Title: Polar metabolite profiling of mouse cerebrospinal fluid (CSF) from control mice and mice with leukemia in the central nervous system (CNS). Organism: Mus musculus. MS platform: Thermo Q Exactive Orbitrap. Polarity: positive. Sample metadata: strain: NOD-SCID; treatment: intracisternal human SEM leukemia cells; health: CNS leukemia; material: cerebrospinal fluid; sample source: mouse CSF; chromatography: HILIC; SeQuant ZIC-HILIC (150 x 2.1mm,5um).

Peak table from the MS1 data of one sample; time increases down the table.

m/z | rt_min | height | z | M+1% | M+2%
241.059 | 15.24 | 1.3e5 | - | - | -
90.091 | 15.27 | 3.5e5 | - | - | -
212.105 | 15.27 | 1.6e5 | - | - | -
141.051 | 15.30 | 1.5e5 | - | - | -
371.060 | 15.30 | 1.0e5 | - | - | -
257.932 | 15.35 | 2.8e5 | - | - | -
190.050 | 15.35 | 1.5e5 | - | - | -
193.133 | 15.40 | 1.3e5 | - | - | -
392.287 | 15.43 | 4.2e5 | - | - | -
279.158 | 15.43 | 1.6e5 | - | - | -
150.076 | 15.43 | 1.2e5 | - | - | -
146.092 | 15.46 | 2.6e5 | - | - | -
128.082 | 15.59 | 1.4e5 | - | - | -
207.076 | 15.59 | 1.3e5 | - | - | -
150.076 | 15.59 | 1.0e5 | - | - | -
206.113 | 15.62 | 1.8e6 | 1 | 8 | -
249.107 | 15.65 | 6.7e5 | - | - | -
132.077 | 15.65 | 5.7e5 | - | - | -
231.097 | 15.65 | 4.0e5 | - | - | -
219.097 | 15.65 | 2.0e5 | - | - | -
429.278 | 15.70 | 1.6e5 | - | - | -
104.082 | 15.70 | 1.3e5 | - | - | -
236.123 | 15.76 | 7.9e5 | - | - | -
221.112 | 15.76 | 1.0e5 | - | - | -
117.066 | 15.84 | 3.5e5 | - | - | -
354.987 | 15.86 | 1.8e5 | - | - | -
400.243 | 15.86 | 1.3e5 | - | - | -
147.076 | 15.97 | 1.1e6 | - | - | -
126.066 | 15.97 | 3.1e5 | - | - | -
273.032 | 15.97 | 1.2e5 | - | - | -
437.344 | 16.03 | 1.9e5 | - | - | -
207.076 | 16.03 | 1.3e5 | - | - | -
152.128 | 16.03 | 9.8e4 | - | - | -
162.087 | 16.05 | 1.0e6 | 1 | 6 | -
144.077 | 16.05 | 5.0e5 | - | - | -
73.084 | 16.05 | 1.1e5 | - | - | -
391.283 | 16.08 | 1.5e6 | - | - | -
237.108 | 16.08 | 1.5e5 | - | - | -
274.993 | 16.08 | 1.1e5 | - | - | -
172.133 | 16.11 | 1.2e6 | - | - | -
126.055 | 16.11 | 9.7e5 | - | - | -
75.055 | 16.11 | 8.6e5 | - | - | -
132.102 | 16.11 | 4.6e5 | - | - | -
112.087 | 16.11 | 4.1e5 | - | - | -
171.149 | 16.11 | 4.0e5 | - | - | -
217.191 | 16.11 | 2.9e5 | - | - | -
136.062 | 16.11 | 2.3e5 | - | - | -
173.117 | 16.11 | 1.3e5 | - | - | -
221.017 | 16.11 | 1.0e5 | - | - | -
83.060 | 16.14 | 2.0e6 | - | - | -
72.081 | 16.14 | 1.7e6 | - | - | -
194.117 | 16.14 | 6.1e5 | - | - | -
177.087 | 16.14 | 5.6e5 | - | - | -
131.118 | 16.14 | 2.2e5 | - | - | -
133.133 | 16.14 | 1.9e5 | - | - | -
212.084 | 16.14 | 1.7e5 | - | - | -
286.212 | 16.14 | 1.3e5 | - | - | -
464.372 | 16.16 | 1.1e5 | - | - | -
122.081 | 16.24 | 1.7e6 | - | - | -
141.138 | 16.24 | 1.4e6 | - | - | -
163.071 | 16.24 | 1.3e6 | 1 | 6 | -
194.084 | 16.24 | 8.2e5 | - | - | -
186.196 | 16.24 | 7.1e5 | - | - | -
339.263 | 16.24 | 4.1e5 | - | - | -
158.154 | 16.24 | 1.8e5 | - | - | -
160.152 | 16.24 | 1.7e5 | - | - | -
109.101 | 16.24 | 1.5e5 | - | - | -
198.001 | 16.24 | 1.2e5 | - | - | -
144.982 | 16.27 | 1.2e6 | - | - | -
134.092 | 16.27 | 1.9e5 | - | - | -
168.138 | 16.27 | 1.7e5 | - | - | -
277.198 | 16.27 | 1.5e5 | - | - | -
207.076 | 16.27 | 1.0e5 | - | - | -
74.095 | 16.30 | 1.8e5 | - | - | -
383.217 | 16.30 | 1.5e5 | - | - | -
142.097 | 16.33 | 9.8e4 | - | - | -
75.100 | 16.35 | 1.0e6 | - | - | -
173.136 | 16.49 | 1.4e5 | - | - | -
122.081 | 16.52 | 1.5e6 | - | - | -
240.142 | 16.52 | 1.6e5 | - | - | -
164.103 | 16.54 | 2.3e6 | 1 | 6 | -
74.094 | 16.54 | 1.8e5 | - | - | -
297.959 | 16.54 | 1.3e5 | - | - | -
374.902 | 16.62 | 1.6e5 | - | - | -
351.937 | 16.62 | 1.1e5 | - | - | -
197.017 | 16.73 | 2.1e5 | - | - | -
212.085 | 16.73 | 1.5e5 | - | - | -
228.232 | 16.73 | 1.0e5 | - | - | -
143.039 | 16.79 | 6.9e5 | - | - | -
89.107 | 16.79 | 4.6e5 | - | - | -
119.039 | 16.79 | 2.1e5 | - | - | -
296.925 | 16.79 | 1.3e5 | - | - | -
204.226 | 16.84 | 1.7e5 | - | - | -
215.223 | 16.84 | 1.1e5 | - | - | -
74.098 | 16.87 | 1.8e5 | - | - | -
165.092 | 16.87 | 1.1e5 | - | - | -
146.165 | 16.89 | 5.7e5 | 1 | 12 | -
202.068 | 16.89 | 3.3e5 | - | - | -
250.050 | 16.89 | 3.1e5 | - | - | -
132.077 | 16.89 | 2.9e5 | - | - | -
